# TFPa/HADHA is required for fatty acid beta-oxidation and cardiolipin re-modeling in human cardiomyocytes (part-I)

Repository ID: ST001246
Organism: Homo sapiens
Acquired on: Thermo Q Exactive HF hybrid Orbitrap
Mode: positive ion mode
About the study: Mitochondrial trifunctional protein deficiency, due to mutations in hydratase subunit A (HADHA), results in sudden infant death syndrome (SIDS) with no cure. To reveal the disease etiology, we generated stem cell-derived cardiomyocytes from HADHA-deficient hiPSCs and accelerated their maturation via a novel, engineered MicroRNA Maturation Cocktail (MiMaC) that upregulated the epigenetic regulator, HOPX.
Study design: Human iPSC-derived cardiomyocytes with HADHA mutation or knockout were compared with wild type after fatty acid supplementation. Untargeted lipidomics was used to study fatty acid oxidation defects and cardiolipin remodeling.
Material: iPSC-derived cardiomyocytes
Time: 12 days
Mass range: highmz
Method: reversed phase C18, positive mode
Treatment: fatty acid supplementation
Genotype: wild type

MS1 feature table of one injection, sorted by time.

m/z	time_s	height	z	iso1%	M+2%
1974.8413	302	1.6e5	-	-	-
1920.3578	302	1.5e5	-	-	-
1975.8698	302	1.5e5	-	-	-
1980.3793	302	1.5e5	-	-	-
1945.3508	302	1.4e5	-	-	-
1605.5753	302	1.4e5	1	76	-
1611.5894	302	1.4e5	-	-	-
1986.8579	302	1.4e5	-	-	-
1993.3509	302	1.4e5	-	-	-
1592.5953	302	1.3e5	-	-	-
1549.5886	302	1.3e5	-	-	-
1984.8557	302	1.3e5	-	-	-
1598.5986	302	1.2e5	-	-	-
1616.0641	302	1.2e5	-	-	-
1449.0787	302	1.2e5	-	-	-
1452.1110	302	1.1e5	-	-	-
1996.8433	302	1.1e5	1	82	-
1650.0677	302	1.0e5	-	-	-
1692.0957	302	1.0e5	-	-	-
1610.0673	302	1.0e5	-	-	-
1639.1009	302	9.5e4	-	-	-
1990.8436	302	9.4e4	2	129	-
1623.5768	302	9.4e4	-	-	-
1487.0854	302	1.8e5	-	-	-
1303.7857	302	1.5e5	-	-	-
1450.1134	302	1.1e5	-	-	-
1998.3263	302	1.0e5	-	-	-
1599.5778	302	8.2e4	-	-	-
1577.0432	303	3.2e5	-	-	-
1965.3380	303	6.7e4	-	-	-
1627.5641	303	6.7e4	-	-	-
1298.8368	303	6.0e4	-	-	-
1950.3562	303	1.0e5	-	-	-
1329.8005	303	7.0e4	-	-	-
1458.1283	304	4.1e5	1	83	46
1498.1194	304	3.9e5	1	98	-
1955.8881	304	3.5e5	1	75	58
1955.3867	304	3.5e5	1	103	-
1532.3597	304	3.5e5	1	93	52
1935.8773	304	3.4e5	1	86	87
1944.3915	304	3.3e5	1	93	-
1937.3537	304	3.2e5	1	80	76
1554.5922	304	2.9e5	1	70	-
1936.3809	304	2.9e5	-	-	-
1951.8619	304	2.1e5	-	-	-
1565.6006	304	2.1e5	-	-	-
1925.8442	304	2.0e5	2	130	-
1541.0820	304	2.0e5	-	-	-
1924.8843	304	1.9e5	-	-	-
1953.3837	304	1.9e5	-	-	-
1960.3716	304	1.8e5	-	-	-
1551.5802	304	1.8e5	-	-	-
1575.5872	304	1.7e5	-	-	-
1910.3537	304	1.7e5	1	78	70
1942.8745	304	1.7e5	1	136	-
1478.1417	304	1.6e5	-	-	-
1930.8728	304	1.5e5	-	-	-
1970.3700	304	1.5e5	-	-	-
1550.4428	304	1.5e5	-	-	-
1974.3572	304	1.3e5	-	-	-
1967.8564	304	1.3e5	1	134	-
1912.8329	304	1.3e5	2	146	-
1965.8724	304	1.2e5	-	-	-
1914.8420	304	1.2e5	-	-	-
1580.5823	304	1.1e5	-	-	-
1307.8186	304	1.1e5	1	87	-
1916.3608	304	9.7e4	-	-	-
1570.6262	304	9.6e4	-	-	-
1545.5868	304	9.6e4	1	37	107
1900.8419	304	8.9e4	1	171	-
1987.8660	304	8.5e4	-	-	-
1567.5741	304	7.4e4	-	-	-
1530.5755	304	7.4e4	-	-	-
1563.6018	305	4.0e5	2	149	-
1932.8606	305	1.6e5	2	124	-
1586.6083	305	1.6e5	1	109	-
1919.3685	305	1.4e5	-	-	-
1966.3759	305	1.4e5	1	144	-
1963.8737	305	1.3e5	-	-	-
1561.6156	305	1.3e5	1	122	-
1538.5925	305	1.5e5	2	114	-
1569.2708	305	1.1e5	-	-	-
1960.8688	305	1.1e5	2	172	-
1920.8504	305	9.3e4	2	227	-
1572.6205	306	3.9e5	-	-	-
1432.0351	306	3.0e5	1	99	41
1582.6271	306	2.4e5	2	202	-
1950.8739	306	2.4e5	1	73	-
1567.6036	306	2.1e5	1	76	67
1552.6132	306	1.9e5	-	-	-
1577.6077	306	1.8e5	1	72	-
1597.0875	306	1.8e5	-	-	-
1971.3899	306	1.4e5	1	82	-
1941.3828	306	1.3e5	-	-	-
1969.8790	306	1.3e5	1	121	90
1990.3692	306	1.2e5	-	-	-
1538.0671	306	1.1e5	-	-	-
1994.8631	306	1.1e5	1	97	-
1909.8483	306	1.1e5	1	81	-
1928.8710	306	1.1e5	-	-	-
1566.6199	306	1.1e5	-	-	-
1993.3582	306	1.0e5	1	102	101
1579.5725	306	1.0e5	-	-	-
1462.0768	306	1.0e5	-	-	-
1983.3542	306	9.4e4	-	-	-
1496.0600	306	8.9e4	-	-	-
1975.3420	306	8.8e4	1	126	-
1556.6061	306	8.7e4	-	-	-
1521.1007	306	8.5e4	-	-	-
1558.5823	306	8.0e4	-	-	-
1636.5957	306	7.5e4	2	213	-
1330.8025	306	6.8e4	-	-	-
1464.0400	306	2.5e5	1	119	71
1587.0777	306	1.5e5	-	-	-
1598.5906	306	1.4e5	-	-	-
1981.8756	306	1.2e5	1	79	88
1590.6105	306	9.6e4	-	-	-
1610.6004	306	8.3e4	-	-	-
1703.1326	307	2.6e5	1	102	53
1642.1007	307	2.2e5	1	81	69
1973.8748	307	1.1e5	1	86	-
1993.3735	307	9.6e4	1	111	109
1608.6057	307	9.4e4	-	-	-
1619.0702	307	9.4e4	-	-	-
1616.6095	307	9.2e4	-	-	-
1202.3530	307	7.1e4	2	103	-
1239.8168	307	4.5e4	-	-	-
1626.0711	307	2.3e5	1	110	-
1635.0979	307	1.5e5	1	78	107
1626.5946	307	1.1e5	2	238	-
1661.0932	307	8.9e4	1	101	-
1605.5990	307	8.4e4	-	-	-
1228.3287	307	5.7e4	-	-	-
1539.1469	308	3.6e5	-	-	-
1490.0568	308	3.4e5	1	82	51
1458.0511	308	3.1e5	1	95	-
1611.0878	308	3.0e5	1	83	71
1866.2643	308	2.7e5	1	106	64
1231.7638	308	2.7e5	1	66	33
1503.1573	308	2.4e5	-	-	-
1616.1324	308	2.0e5	-	-	-
1614.1153	308	1.9e5	-	-	-
1687.1389	308	1.8e5	1	109	-
1672.0717	308	1.8e5	1	73	97
1640.1146	308	1.2e5	-	-	-
1987.8810	308	1.2e5	-	-	-
1217.7855	308	1.2e5	1	58	-
1599.5975	308	1.2e5	1	81	78
1984.3804	308	1.1e5	1	80	-
1611.6029	308	9.5e4	2	262	-
1794.2359	308	9.2e4	1	91	-
1993.8899	308	9.0e4	-	-	-
1982.3785	308	8.9e4	-	-	-
1589.6074	308	8.4e4	-	-	-
1620.6023	308	8.4e4	-	-	-
1998.8834	308	8.0e4	2	138	-
1694.0508	308	7.6e4	-	-	-
1635.5894	308	6.9e4	2	167	-
1997.3630	308	5.9e4	-	-	-
1236.3226	308	5.8e4	-	-	-
1631.5968	308	5.4e4	-	-	-
1206.8614	308	5.0e4	-	-	-
1891.2561	308	4.4e4	-	-	-
1548.1023	308	3.9e5	1	80	-
1626.1641	308	3.4e5	1	50	-
1588.0739	308	2.2e5	1	106	-
1648.1477	308	1.7e5	1	86	-
1257.7925	308	1.7e5	1	69	34
1634.1176	308	1.6e5	-	-	-
1997.3908	308	1.2e5	-	-	-
1960.8893	308	1.1e5	-	-	-
1539.0686	308	9.3e4	-	-	-
1520.0923	308	9.1e4	-	-	-
1979.3598	308	8.7e4	-	-	-
1668.1076	308	8.0e4	-	-	-
1489.0659	308	7.7e4	-	-	-
1623.5938	308	7.7e4	1	120	-
1232.8374	308	7.5e4	-	-	-
1990.8837	308	7.3e4	2	129	-
1651.5915	308	6.7e4	-	-	-
1228.8304	309	8.3e4	-	-	-
1964.3739	309	7.9e4	-	-	-
1607.5926	309	5.3e4	-	-	-
1210.8603	309	4.6e4	-	-	-
1643.5878	309	3.9e4	-	-	-
1600.0502	309	1.1e5	1	137	-
1992.8822	309	1.0e5	-	-	-
1571.0638	309	9.0e4	-	-	-
1618.0674	309	5.1e4	-	-	-
1632.5882	309	4.5e4	-	-	-
1506.0538	310	3.1e5	-	-	-
1973.8963	310	1.1e5	2	129	-
1980.3786	310	9.5e4	-	-	-
1988.4077	310	9.2e4	-	-	-
1982.8909	310	8.5e4	-	-	-
1988.9016	310	8.0e4	1	92	-
1962.3714	310	7.6e4	-	-	-
1280.7857	310	7.1e4	-	-	-
1531.5925	310	5.1e4	-	-	-
1618.5872	310	4.8e4	-	-	-
